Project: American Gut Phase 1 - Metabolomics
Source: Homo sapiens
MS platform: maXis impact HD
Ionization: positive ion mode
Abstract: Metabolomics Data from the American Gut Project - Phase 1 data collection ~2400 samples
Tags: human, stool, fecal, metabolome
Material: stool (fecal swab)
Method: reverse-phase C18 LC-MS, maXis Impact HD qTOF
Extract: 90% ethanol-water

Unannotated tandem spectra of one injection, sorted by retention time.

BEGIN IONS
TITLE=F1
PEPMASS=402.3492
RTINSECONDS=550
85.101 4
136.042 4
137.060 27
138.066 24
148.082 4
150.066 3
151.079 4
177.092 37
178.093 7
191.108 4
192.110 4
205.149 6
282.217 3
364.686 5
375.309 3
399.172 3
400.314 5
402.352 100
END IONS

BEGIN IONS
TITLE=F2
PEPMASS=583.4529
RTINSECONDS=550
81.032 13
117.090 18
118.092 12
157.106 9
175.132 9
183.884 8
233.172 13
267.849 9
291.204 6
304.271 7
311.308 7
524.352 12
580.394 25
580.887 16
581.354 8
581.431 22
581.875 10
583.447 100
END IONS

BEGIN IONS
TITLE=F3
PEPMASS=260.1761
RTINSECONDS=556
175.066 100
176.068 33
229.048 27
243.194 24
END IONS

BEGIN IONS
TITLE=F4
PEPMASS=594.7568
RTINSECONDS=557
99.083 15
101.102 16
115.075 42
117.092 100
118.096 24
137.107 21
175.131 56
186.121 39
204.159 17
215.142 18
227.207 15
233.173 35
244.160 17
291.214 18
292.211 15
310.314 63
311.303 30
407.303 21
END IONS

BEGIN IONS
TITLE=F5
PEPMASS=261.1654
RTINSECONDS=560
175.064 69
186.055 22
188.070 71
200.107 15
245.051 16
261.166 100
END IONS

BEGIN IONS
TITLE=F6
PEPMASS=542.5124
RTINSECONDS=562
76.037 10
97.102 17
171.139 10
240.266 26
252.269 46
253.285 15
270.276 48
271.275 12
272.260 12
281.090 12
283.285 16
412.798 12
476.493 19
524.504 66
525.505 22
526.512 15
540.545 18
542.520 100
END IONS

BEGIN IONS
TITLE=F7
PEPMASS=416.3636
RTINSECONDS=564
76.042 5
83.087 5
95.084 4
118.068 5
123.080 4
135.078 5
137.094 4
150.066 18
151.075 100
152.081 12
165.090 9
177.091 20
187.145 6
191.109 16
205.122 9
414.334 5
414.388 4
416.366 98
END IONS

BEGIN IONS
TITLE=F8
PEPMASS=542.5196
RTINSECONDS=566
95.086 11
160.033 10
252.266 12
270.276 22
272.295 10
283.047 8
298.268 8
308.263 9
311.293 14
312.256 14
471.343 10
477.481 9
506.488 11
524.503 67
525.497 18
540.384 8
540.550 9
542.513 100
END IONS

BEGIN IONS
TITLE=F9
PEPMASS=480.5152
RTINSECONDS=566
85.108 10
98.984 100
124.940 8
191.183 6
199.167 11
212.238 11
226.214 10
226.887 8
228.027 6
256.258 6
270.314 6
284.288 7
316.077 7
371.338 10
402.358 7
437.353 8
477.560 6
480.521 100
END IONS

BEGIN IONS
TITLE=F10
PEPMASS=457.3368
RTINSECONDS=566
122.972 9
123.122 10
187.037 7
237.037 9
247.236 5
256.216 6
289.092 6
311.291 6
337.238 7
346.329 6
387.322 4
424.395 7
437.428 6
455.330 9
455.387 5
457.340 100
END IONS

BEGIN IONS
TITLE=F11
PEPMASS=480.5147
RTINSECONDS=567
97.099 7
98.986 48
200.173 6
203.130 9
228.226 8
246.243 5
256.239 5
256.264 13
257.268 4
267.172 4
299.278 6
311.139 10
363.177 6
478.485 4
478.878 8
480.521 100
END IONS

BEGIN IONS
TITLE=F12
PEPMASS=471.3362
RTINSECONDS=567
98.983 15
162.058 6
191.105 8
307.106 5
456.431 5
468.537 6
469.384 6
471.335 100
END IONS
